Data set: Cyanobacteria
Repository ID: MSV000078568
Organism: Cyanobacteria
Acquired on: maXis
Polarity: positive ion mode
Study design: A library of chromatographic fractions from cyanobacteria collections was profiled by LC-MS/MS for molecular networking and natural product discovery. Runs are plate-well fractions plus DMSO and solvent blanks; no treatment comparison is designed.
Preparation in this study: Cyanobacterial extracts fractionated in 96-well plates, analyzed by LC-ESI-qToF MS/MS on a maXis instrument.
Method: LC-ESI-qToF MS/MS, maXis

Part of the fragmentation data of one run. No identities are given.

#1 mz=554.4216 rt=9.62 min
strong (>30%): 336.271 551.462 551.887 552.393 552.461 552.905
medium (5-30%): 166.087 226.947 329.190 417.738 486.854 524.359 533.502 543.402 544.390 551.631 551.843 551.951

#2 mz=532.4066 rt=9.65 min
strong (>30%): 166.085 226.954 309.211 380.916 385.008 386.701 391.337 406.252 436.239 462.305 495.303 505.671 522.416 529.382 529.537 529.869 530.361 530.462

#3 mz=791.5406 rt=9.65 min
strong (>30%): 313.275 515.260 517.276 789.515
medium (5-30%): 158.962 173.141 210.147 219.131 226.955 480.148 487.351 516.260 517.154 519.333 563.507 564.505 721.619 789.052

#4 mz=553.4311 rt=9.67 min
strong (>30%): 128.960 166.095 173.159 220.943 234.145 270.125 301.257 302.221 313.054 385.723 532.469 536.398 542.869 550.630 551.370 551.460 551.621 551.896

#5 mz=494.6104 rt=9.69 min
strong (>30%): 158.964 226.950 242.279 249.185 362.927 422.382 443.466 451.180 492.132 492.247 492.547
medium (5-30%): 202.026 294.939 305.109 463.743 472.737 484.701 491.367

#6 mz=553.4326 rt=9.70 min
strong (>30%): 190.901 261.238 276.242 325.148 344.856 374.307 389.283 542.882 545.802 551.463 551.628
medium (5-30%): 283.317 391.036 413.259 488.484 521.511 550.895 551.815

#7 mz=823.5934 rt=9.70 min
strong (>30%): 164.073 170.114 349.197 355.303 497.309 565.494 567.280 568.280 569.278 581.934 626.284 643.465 661.465
medium (5-30%): 243.958 384.270 407.198 564.494 820.843

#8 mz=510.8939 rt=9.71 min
strong (>30%): 508.441 508.578
medium (5-30%): 232.118 306.896 332.945 373.207 442.729 453.813 464.416 467.250 499.357 505.334 507.309 507.398 507.441 508.327 508.380 508.506

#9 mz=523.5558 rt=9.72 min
strong (>30%): 105.069 110.096 123.120 224.235 247.245 265.270 292.228 325.303 356.921 387.150 411.142 414.186 456.463 472.482 488.488 505.498 516.045 520.572

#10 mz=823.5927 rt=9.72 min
strong (>30%): 277.178 349.200 497.312 567.276
medium (5-30%): 221.138 226.957 278.180 284.212 288.928 392.217 441.239 471.764 487.477 487.530 541.529 568.278 636.443 688.691

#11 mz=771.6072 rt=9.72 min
strong (>30%): 158.962 200.141 227.236 314.855 321.178 545.170 566.883 767.497 768.491 769.518 769.990
medium (5-30%): 207.140 294.942 311.257 362.932 494.284 553.396 687.500

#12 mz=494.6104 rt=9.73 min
strong (>30%): 158.962 174.113 191.152 226.954 239.134 317.214 321.203 364.369 395.285 407.692 453.779 462.005 491.425 492.402 492.563 492.794
medium (5-30%): 451.360

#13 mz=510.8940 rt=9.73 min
strong (>30%): 508.579
medium (5-30%): 115.112 123.114 195.173 236.908 373.207 373.714 397.813 429.280 434.312 494.072 494.470 495.404 500.361 507.432 507.806 508.445 509.382

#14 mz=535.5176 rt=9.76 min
strong (>30%): 264.268 520.506 532.858
medium (5-30%): 91.056 136.915 208.205 220.981 236.234 242.202 252.265 254.252 282.278 292.303 349.200 367.177 502.491 521.510 532.358

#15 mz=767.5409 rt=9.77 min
strong (>30%): 489.245 490.244 519.294 563.500 764.498 765.507
medium (5-30%): 158.962 183.066 226.952 313.274 362.931 430.917 498.912 520.296 714.553 731.548 732.558 763.493

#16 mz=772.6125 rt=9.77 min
strong (>30%): 768.475 769.487 769.515 770.520
medium (5-30%): 135.117 145.096 158.966 226.949 243.089 287.813 299.140 427.230 520.314 560.501 635.460 638.470 654.496 751.408

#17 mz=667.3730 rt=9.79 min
strong (>30%): 399.681 421.239 422.248 465.222 466.240 503.238 504.245 521.287 549.287 550.286 566.288 567.288 593.274 599.427 600.435 649.301 650.319 665.489

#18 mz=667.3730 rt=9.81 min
strong (>30%): 226.950 421.231 422.242 476.223 503.241 521.294 522.292 549.285 565.278 565.888 566.283 567.294 575.267 599.424 600.434 621.411 649.286 650.291

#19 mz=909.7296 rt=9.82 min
strong (>30%): 169.064 226.954 294.943 363.852 369.258 373.222 555.199 557.222 607.288 631.788 634.869 654.795 689.495 767.512 769.499 779.288 783.554 888.494

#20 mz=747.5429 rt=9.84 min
strong (>30%): 178.008 226.948 413.276 485.249 503.267 504.274 587.467 588.474 637.839 709.380 710.382 713.524 731.541
medium (5-30%): 160.973 214.134 402.158 708.437 732.842

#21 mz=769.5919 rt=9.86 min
strong (>30%): 489.248 767.470
medium (5-30%): 158.965 189.168 226.949 259.149 268.961 292.970 413.227 489.329 498.902 520.304 563.502 590.502 634.875 753.547 765.511 766.516

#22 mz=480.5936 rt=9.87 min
strong (>30%): 138.056 158.962 328.212 381.342 383.202 404.860 415.880 450.727 475.328 477.469 478.433 478.478

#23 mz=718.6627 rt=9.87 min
strong (>30%): 226.951 241.231 254.960 268.306 284.229 308.891 312.282 440.086 459.293 555.518 565.254 570.472 583.187 629.160 649.537 704.624 706.379 716.499

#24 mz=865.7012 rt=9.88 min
strong (>30%): 158.962 181.041 194.095 209.135 252.099 286.221 294.952 304.230 312.128 430.919 499.282 508.263 595.281 698.526 794.484 795.476 846.457 863.517

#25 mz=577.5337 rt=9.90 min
strong (>30%): 110.060 121.964 215.125 226.951 234.123 272.259 278.060 285.238 346.780 366.095 393.352 406.102 440.366 498.855 524.837 537.406 543.377 560.472

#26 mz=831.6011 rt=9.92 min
strong (>30%): 301.086 315.105 497.304 498.306 563.501 703.440 704.442 743.477 773.491 785.490 786.485 787.477
medium (5-30%): 178.089 226.953 353.919 529.262 813.519 828.623

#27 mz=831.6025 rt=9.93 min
strong (>30%): 315.106 497.308 703.437 704.432 785.479 786.478
medium (5-30%): 313.275 373.113 495.304 541.355 569.331 571.333 637.406 663.404 763.490 773.477 787.485 813.516

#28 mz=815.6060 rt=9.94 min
strong (>30%): 341.206 495.305 497.306 499.313 559.286 769.458
medium (5-30%): 180.102 183.062 199.987 284.023 313.269 358.929 430.928 498.313 525.251 714.564 813.404 813.554

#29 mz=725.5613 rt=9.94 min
strong (>30%): 342.221 348.252 456.850 546.450 564.457 592.453 595.579 685.442 723.506
medium (5-30%): 156.022 213.170 265.963 528.401 574.439 628.488 642.382 647.455 708.490

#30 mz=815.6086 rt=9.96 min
strong (>30%): 123.126 189.161 199.991 226.948 229.987 250.149 313.272 314.275 413.042 497.307 498.311 515.260 559.293 560.293 563.494 811.492 813.537 813.592

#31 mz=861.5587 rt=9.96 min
strong (>30%): 793.483 794.488 847.456
medium (5-30%): 226.955 299.072 388.850 492.264 543.296 544.308 770.470 791.520 795.497 796.507 816.452 846.473 848.462 858.589 859.546

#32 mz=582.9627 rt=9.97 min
strong (>30%): 190.090 227.961 229.155 242.932 246.118 264.291 294.930 301.244 335.248 404.305 422.060 427.350 433.323 447.899 564.475 579.490 580.418 580.632

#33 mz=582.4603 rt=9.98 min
strong (>30%): 158.969 278.177 282.323 303.309 375.359 432.837 445.173 446.814 447.908 481.543 514.857 516.420 562.500 579.478 580.485
medium (5-30%): 282.806 331.259 378.895

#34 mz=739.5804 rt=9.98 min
strong (>30%): 78.877 158.963 187.108 226.954 243.947 307.213 430.931 439.374 558.280 588.464 606.473 620.382 624.480 673.439 718.098 732.368 736.484 737.521

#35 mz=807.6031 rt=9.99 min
strong (>30%): 237.114 339.168 413.267 414.270 430.915 432.924 496.282 497.307 513.305 564.503 569.335 635.379 639.368 680.406 681.416 720.446 761.480 804.477

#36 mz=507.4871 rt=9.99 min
strong (>30%): 135.113 153.159 155.093 221.956 256.260 304.120 306.896 313.297 336.382 345.216 352.791 413.260 425.279 437.231 439.151 462.745 499.852 505.521

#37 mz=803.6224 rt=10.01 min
strong (>30%): 413.265
medium (5-30%): 301.139 414.268
weak (<5%): 171.007 189.013 207.232 228.950 243.173 300.974 302.142 332.931 366.126 410.470 415.271 416.267 454.288 564.515 762.475

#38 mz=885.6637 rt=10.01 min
strong (>30%): 413.266 495.300
medium (5-30%): 414.264 494.568 495.564 496.303 497.309 815.523
weak (<5%): 211.149 410.472 415.273 493.416 513.306 536.337 713.382 816.522 823.511 882.547

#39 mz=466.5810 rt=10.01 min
strong (>30%): 173.126 182.085 210.023 221.109 242.279 244.298 257.206 396.271 399.203 424.269 425.291 443.269 463.407 463.773 464.373

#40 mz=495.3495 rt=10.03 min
strong (>30%): 493.421
medium (5-30%): 97.099 109.103 111.045 158.966 226.954 231.889 235.243 243.282 271.323 294.939 352.918 362.926 402.965 423.749 429.251 478.191 493.552

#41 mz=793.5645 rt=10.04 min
strong (>30%): 311.257 313.271 320.867 491.264 497.307 517.285 543.287 544.290 716.576 774.518 791.532
medium (5-30%): 136.830 321.178 413.269 446.337 535.288 611.470 612.452

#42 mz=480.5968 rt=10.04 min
strong (>30%): 109.103 195.961 228.279 242.280 244.758 256.262 257.257 289.233 382.315 413.262 414.263 434.138 445.786 477.220 477.338 478.282 478.382 478.979

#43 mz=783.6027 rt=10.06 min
strong (>30%): 181.047 226.950 301.087 315.111 373.110 385.180 386.185 395.274 497.309 498.310 569.327 583.356 597.356
medium (5-30%): 251.127 387.127 404.043 413.181 415.153

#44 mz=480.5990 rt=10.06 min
strong (>30%): 154.046 235.059 256.296 268.303 284.262 299.132 330.150 336.194 362.218 372.169 380.301 410.943 413.268 414.262 421.379 462.345

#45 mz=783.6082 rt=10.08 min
strong (>30%): 201.035 301.089 315.107 373.110 415.161 443.189 497.307 569.329 570.331 583.345 681.430
medium (5-30%): 385.184 387.132 485.241 499.247 527.284 611.378 765.513

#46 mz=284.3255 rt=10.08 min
strong (>30%): 82.025 95.091 98.095 116.973 129.990 135.052 148.050 160.811 179.177 220.061 237.897 244.066 244.884 266.281 280.223

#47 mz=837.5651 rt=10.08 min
strong (>30%): 226.950 769.489 770.486
medium (5-30%): 201.031 232.132 277.174 369.152 370.162 491.261 531.271 566.882 581.289 633.369 702.878 771.492 816.525 833.535 835.552

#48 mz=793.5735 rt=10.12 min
strong (>30%): 171.124 226.950 299.202 311.252 313.275 314.276 373.238 475.332 491.265 492.264 497.305 543.279 611.468 672.807 789.501 791.529
medium (5-30%): 216.181 362.926

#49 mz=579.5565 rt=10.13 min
strong (>30%): 577.477
medium (5-30%): 111.044 175.159 262.257 266.099 288.922 306.885 310.272 391.969 420.127 484.275 492.290 508.433 515.348 537.368 576.388 576.869 577.863

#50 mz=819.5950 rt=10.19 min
strong (>30%): 226.950 517.279 543.287 815.525 816.527
medium (5-30%): 117.091 134.075 203.052 356.256 362.928 430.905 497.311 518.280 675.488 816.617 816.668 817.535 817.624

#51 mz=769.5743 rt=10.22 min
strong (>30%): 226.950 766.513 767.528
medium (5-30%): 158.963 210.170 307.230 313.274 362.935 430.917 491.261 492.265 493.274 497.299 498.900 519.296 566.894 634.880 765.509

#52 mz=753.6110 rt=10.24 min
strong (>30%): 149.026 158.964 226.951 245.234 361.812 376.278 408.307 525.728 592.493 602.520 620.488 709.380 710.381 711.379 749.507 749.544 750.406 750.501

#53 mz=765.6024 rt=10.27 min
strong (>30%): 145.109 158.971 226.952 243.082 280.834 313.279 430.916 491.262 497.310 519.294 589.479 763.507
medium (5-30%): 127.038 159.116 205.201 235.123 362.926 654.326

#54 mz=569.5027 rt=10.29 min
strong (>30%): 226.948 238.216 266.209 294.945 294.979 302.230 362.922 552.461 566.509 566.608 567.506
medium (5-30%): 158.962 284.224 430.914 431.944 464.520 484.933 567.445

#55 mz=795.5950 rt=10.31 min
strong (>30%): 158.965 226.952 517.276 518.271 519.292 792.529 793.482 793.545
medium (5-30%): 135.118 139.113 219.139 313.271 460.195 502.169 518.314 522.271 629.375 791.529

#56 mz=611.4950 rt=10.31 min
strong (>30%): 128.068 200.954 226.954 272.202 280.831 317.277 333.231 334.856 335.268 337.264 447.293 465.773 472.907 496.837 590.200 608.785 608.893 609.420

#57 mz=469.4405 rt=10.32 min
strong (>30%): 466.535 467.542
medium (5-30%): 96.953 109.068 163.076 164.977 336.946 343.128 406.149 409.407 466.322 467.043 467.795

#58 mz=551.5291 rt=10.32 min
strong (>30%): 243.210 534.483 549.447 549.500
medium (5-30%): 272.281 346.713 375.280 409.194 414.974 430.912 514.971 526.284 532.208 548.320 548.444 548.616 549.243 549.397

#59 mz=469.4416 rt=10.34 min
strong (>30%): 466.533 467.538
medium (5-30%): 95.087 136.123 198.036 254.296 262.923 335.191 336.789 346.405 399.193 414.407 427.223 466.321 466.827 467.334 467.423 467.815

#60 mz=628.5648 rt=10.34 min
strong (>30%): 97.029 154.128 158.963 183.123 279.143 306.246 324.255 354.057 366.303 417.292 450.670 508.592 564.510 583.427 598.402 612.474 625.466 625.523

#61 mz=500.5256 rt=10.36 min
strong (>30%): 226.951 482.457
medium (5-30%): 109.102 158.965 184.885 227.956 238.255 239.254 256.265 313.295 362.928 430.910 476.683 483.456 484.467 497.576 498.534 500.522

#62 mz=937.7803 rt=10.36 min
strong (>30%): 80.941 226.949 228.958 320.867 324.358 362.930 394.212 439.183 514.171 566.895 690.408 727.190 769.473 869.583 920.511 934.515 935.520 935.622

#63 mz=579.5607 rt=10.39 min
strong (>30%): 577.481
medium (5-30%): 106.951 152.056 174.934 222.902 226.950 230.037 235.133 297.332 308.909 464.512 510.349 513.293 522.303 556.355 576.429 576.473 577.579

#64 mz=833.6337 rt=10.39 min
strong (>30%): 497.307 745.450 765.510 769.484 770.485
medium (5-30%): 226.952 301.091 362.931 566.890 569.336 663.402 664.426 665.396 706.444 746.453 747.453 753.524 767.524

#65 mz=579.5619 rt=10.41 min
strong (>30%): 306.897 577.352 577.478
medium (5-30%): 115.107 158.962 159.971 168.797 242.928 262.885 309.284 375.879 379.917 444.879 517.427 526.473 551.378 562.478 577.390

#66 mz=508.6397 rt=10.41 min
strong (>30%): 252.087 256.265 267.287 273.804 274.812 288.915 299.302 328.054 387.106 436.486 439.153 442.870 453.790 454.850 464.444 505.287 505.417 506.419

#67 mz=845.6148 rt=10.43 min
strong (>30%): 543.293 544.298
medium (5-30%): 147.121 226.953 309.127 359.256 446.309 508.401 545.297 549.310 576.921 807.999 815.099 830.469 831.472 842.549 843.698
weak (<5%): 161.131

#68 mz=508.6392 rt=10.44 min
strong (>30%): 140.083 226.953 235.240 254.283 256.294 257.268 279.227 284.290 292.903 302.180 306.896 362.923 439.158 441.297 441.883 457.741 492.551 506.466

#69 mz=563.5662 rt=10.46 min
strong (>30%): 158.964 226.952 362.928 561.487
medium (5-30%): 106.949 152.073 171.119 201.157 227.033 294.941 330.857 375.428 413.056 424.900 430.915 487.410 543.453 560.513

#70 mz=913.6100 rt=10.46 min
strong (>30%): 845.516 846.522
medium (5-30%): 226.954 259.079 285.129 292.916 430.914 436.890 439.181 495.566 543.300 745.480 847.524 867.512 868.516 909.662 910.618 911.590

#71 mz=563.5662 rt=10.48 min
strong (>30%): 226.950 294.941 362.925 430.914
medium (5-30%): 158.964 159.114 184.894 301.184 311.255 312.254 313.275 322.320 352.338 523.363 525.628 560.381 561.404 561.469

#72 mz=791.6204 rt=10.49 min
strong (>30%): 107.085 185.126 203.050 226.953 239.027 243.082 307.226 318.292 491.260 493.273 494.284 497.311 509.270 523.320 537.306 543.294 545.303
medium (5-30%): 241.133

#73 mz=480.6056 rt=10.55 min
strong (>30%): 139.043 140.995 212.209 238.228 258.224 283.207 371.149 390.870 409.114 412.122 412.220 429.452 445.272 451.436 457.115 471.313 475.560 477.328

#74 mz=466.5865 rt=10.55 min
strong (>30%): 179.957 184.897 211.065 226.951 242.293 259.810 265.962 283.010 341.138 450.304 463.398 464.313
